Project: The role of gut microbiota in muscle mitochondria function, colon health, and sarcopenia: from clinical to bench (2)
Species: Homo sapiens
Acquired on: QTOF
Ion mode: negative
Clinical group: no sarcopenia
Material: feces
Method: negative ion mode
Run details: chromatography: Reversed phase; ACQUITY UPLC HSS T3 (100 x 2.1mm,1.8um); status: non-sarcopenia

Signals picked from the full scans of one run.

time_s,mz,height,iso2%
436,460.130,2.9e2,-
436,194.956,2.8e2,-
436,243.790,3.6e2,-
436,157.089,3.1e2,-
436,214.152,2.8e2,-
437,381.171,1.0e3,-
437,351.087,5.5e2,-
437,482.287,3.7e2,-
437,300.142,2.9e2,-
437,201.834,4.2e2,-
437,259.190,3.5e2,-
437,297.167,3.2e2,-
438,523.362,2.9e2,-
438,634.888,2.9e2,-
439,311.222,5.0e2,-
439,173.012,3.5e2,-
439,145.865,4.2e2,-
440,353.102,4.9e2,-
440,316.134,4.1e2,-
440,199.902,3.8e2,-
440,270.974,3.1e2,-
440,581.277,2.9e2,-
441,198.907,4.5e2,-
441,223.840,3.2e2,-
441,222.952,1.3e3,-
441,211.947,7.1e2,-
441,269.248,3.1e2,-
442,197.906,1.1e3,-
443,315.253,1.4e3,-
443,146.966,1.4e3,-
444,447.311,4.2e2,-
444,119.947,4.0e2,-
444,551.302,3.3e2,-
444,191.857,3.0e2,-
444,509.221,2.8e2,-
444,465.320,1.2e3,-
445,528.317,3.4e2,-
446,554.345,4.2e2,-
447,451.240,3.7e2,-
447,805.556,5.2e2,-
447,555.222,4.8e2,-
447,552.247,4.1e2,-
447,450.245,3.0e2,-
448,511.234,6.7e2,-
448,487.271,6.0e2,-
448,493.314,5.0e2,-
448,770.863,2.9e2,-
448,539.244,2.7e2,-
449,493.351,3.5e2,-
449,469.308,3.1e2,-
450,416.098,7.4e2,-
451,287.222,1.0e3,-
451,634.889,3.5e2,-
451,625.358,4.0e2,-
452,523.308,3.8e2,-
452,473.287,1.4e3,-
452,555.221,5.3e2,-
452,471.310,4.3e2,-
452,119.947,3.2e2,-
452,528.203,3.0e2,-
453,449.243,1.2e3,-
453,805.556,7.6e2,-
453,516.149,6.1e2,-
453,573.194,5.9e2,-
453,556.120,5.7e2,-
453,518.146,4.0e2,-
453,554.321,2.6e2,-
453,539.244,5.3e2,-
453,451.240,4.3e2,-
454,766.534,6.9e2,-
454,552.249,3.9e2,-
454,512.282,3.1e2,-
454,563.266,6.6e2,-
455,434.265,1.1e3,-
455,436.336,1.1e3,-
455,488.236,1.1e3,-
455,137.892,3.7e2,-
455,239.128,1.4e3,-
455,499.328,4.6e2,-
456,395.278,6.1e2,-
456,195.139,4.8e2,-
456,311.222,4.3e2,-
456,194.928,3.4e2,-
456,316.133,2.9e2,-
456,279.768,2.5e2,-
456,511.271,1.1e3,-
457,169.159,7.1e2,-
458,222.829,3.9e2,-
458,550.231,2.9e2,-
458,509.221,1.3e3,-
458,227.202,1.1e3,-
458,550.109,7.1e2,-
458,552.108,7.0e2,-
458,547.257,3.4e2,-
458,141.868,2.5e2,-
459,447.227,1.1e3,-
459,471.271,8.8e2,-
459,485.256,8.3e2,-
459,524.170,6.2e2,-
459,849.497,4.5e2,-
459,425.287,3.9e2,-
459,277.770,3.7e2,-
459,529.866,3.6e2,-
459,376.233,3.3e2,-
459,537.229,2.9e2,-
459,427.245,1.4e3,-
459,801.525,8.1e2,-
459,571.178,5.8e2,-
459,243.790,5.6e2,-
459,137.892,3.8e2,-
460,241.793,9.2e2,-
460,495.330,6.4e2,-
460,607.292,6.2e2,-
460,132.900,4.4e2,-
461,287.223,5.2e2,-
461,634.888,3.7e2,-
463,538.373,1.3e3,-
463,195.933,6.9e2,-
463,427.260,3.9e2,-
463,171.104,3.2e2,-
463,770.860,2.9e2,-
464,59.015,1.1e3,-
464,768.861,3.0e2,-
464,194.928,3.9e2,-
464,551.303,3.2e2,-
464,547.361,2.9e2,-
465,437.340,1.2e3,-
465,499.329,7.8e2,-
465,493.292,5.4e2,-
465,500.334,5.4e2,-
465,472.311,4.1e2,-
465,293.175,3.2e2,-
465,119.947,2.7e2,-
466,449.325,3.7e2,-
467,493.356,1.2e3,-
467,447.310,1.2e3,-
467,483.287,4.4e2,-
467,483.240,3.4e2,-
467,284.931,3.1e2,-
468,423.229,5.6e2,-
468,194.956,3.4e2,-
468,178.834,3.9e2,-
468,316.135,3.3e2,-
468,768.862,3.1e2,-
468,241.216,2.6e2,-
469,270.974,3.5e2,-
469,279.767,3.0e2,-
469,311.222,6.5e2,-
470,497.292,7.7e2,-
470,395.239,4.3e2,-
470,119.947,3.5e2,-
470,565.282,1.4e3,-
470,201.113,9.3e2,-
470,371.195,3.3e2,-
471,143.868,4.3e2,-
471,398.213,4.1e2,-
472,425.245,8.6e2,-
472,452.263,6.2e2,-
473,194.956,2.7e2,-
473,417.264,6.6e2,-
473,230.184,5.9e2,-
473,564.316,2.5e2,-
474,520.326,4.7e2,-
474,501.320,7.4e2,-
474,277.769,3.9e2,-
474,189.861,3.6e2,-
475,315.252,6.6e2,-
475,211.000,5.2e2,-
475,145.865,3.3e2,-
475,504.332,1.0e3,-
476,201.905,3.1e2,-
476,78.959,3.0e2,-
477,227.165,1.3e3,-
477,473.217,3.9e2,-
477,173.013,3.2e2,-
477,284.931,3.0e2,-
477,409.253,2.8e2,-
478,553.319,3.5e2,-
478,523.311,3.3e2,-
478,516.307,3.2e2,-
478,60.988,2.7e2,-
478,143.991,2.7e2,-
479,218.876,8.0e2,-
479,241.216,1.1e3,-
479,538.186,1.1e3,-
479,877.529,6.0e2,-
479,496.220,4.0e2,-
479,520.263,3.3e2,-
479,551.302,2.6e2,-
480,523.238,1.0e3,-
480,495.326,4.9e2,-
480,536.229,3.3e2,-
481,533.383,1.1e3,-
481,199.902,5.1e2,-
481,117.020,3.1e2,-
481,463.305,5.1e2,-
482,509.338,6.2e2,-
482,141.017,9.5e2,-
483,197.906,1.2e3,-
483,78.959,3.6e2,-
